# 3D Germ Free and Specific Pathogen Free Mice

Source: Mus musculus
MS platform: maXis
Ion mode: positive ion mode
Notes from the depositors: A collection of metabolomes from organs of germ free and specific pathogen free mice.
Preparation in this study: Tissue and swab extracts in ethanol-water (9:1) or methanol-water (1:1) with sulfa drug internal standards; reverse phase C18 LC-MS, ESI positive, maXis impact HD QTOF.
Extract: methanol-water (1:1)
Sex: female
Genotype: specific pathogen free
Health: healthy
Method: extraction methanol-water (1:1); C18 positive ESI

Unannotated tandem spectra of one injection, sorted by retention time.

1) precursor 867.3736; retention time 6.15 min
684.082, 83
464.219, 78
455.170, 128
454.170, 308
453.169, 1000
437.190, 96
317.975, 79
276.231, 76
218.052, 81
140.073, 76

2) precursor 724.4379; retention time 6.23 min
541.246, 120
522.383, 116
439.198, 183
438.201, 221
437.195, 1000
403.040, 118
375.736, 120
310.214, 113
308.194, 115
243.933, 128

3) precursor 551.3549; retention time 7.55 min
551.353, 1000
523.196, 183
473.451, 209
310.133, 171
301.138, 199
293.275, 168
291.202, 207
275.196, 220
272.960, 186
139.073, 173

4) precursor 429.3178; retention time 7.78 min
429.318, 1000
399.778, 85
343.224, 99
311.198, 95
233.045, 97
194.986, 95
165.097, 93
161.149, 90
125.061, 93
105.080, 109

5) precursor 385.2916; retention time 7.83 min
385.292, 1000
324.322, 259
266.217, 65
165.168, 100
160.126, 70
117.065, 74
97.070, 71
95.091, 70
80.956, 68
79.942, 73

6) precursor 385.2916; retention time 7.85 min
385.291, 1000
365.302, 144
325.323, 267
324.324, 219
245.117, 146
205.120, 156
189.094, 130
161.137, 156
122.987, 144
112.995, 153

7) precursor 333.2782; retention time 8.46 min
224.130, 1000
195.092, 182
194.085, 70
182.119, 35
153.081, 39
152.108, 83
150.096, 119
136.118, 33
109.106, 44
95.091, 71

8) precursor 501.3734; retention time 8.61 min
501.375, 1000
489.260, 115
457.281, 106
355.727, 102
348.691, 106
295.096, 102
253.987, 102
236.068, 102
163.149, 126
131.031, 108

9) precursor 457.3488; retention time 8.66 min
457.349, 1000
417.319, 67
350.323, 69
327.236, 65
273.101, 74
249.311, 71
220.185, 65
207.144, 66
178.019, 63
90.069, 85

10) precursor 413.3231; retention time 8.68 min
413.323, 1000
367.257, 95
279.169, 84
239.191, 96
231.213, 84
228.152, 87
199.110, 84
189.124, 94
133.107, 110
97.069, 80

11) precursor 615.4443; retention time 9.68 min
615.446, 1000
471.213, 136
341.263, 134
313.316, 124
302.221, 130
293.262, 130
255.056, 147
193.126, 147
133.090, 203
100.112, 134

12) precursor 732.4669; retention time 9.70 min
732.469, 764
673.469, 104
672.442, 191
612.409, 90
560.314, 86
537.396, 208
407.370, 88
306.165, 121
184.077, 1000
165.161, 88
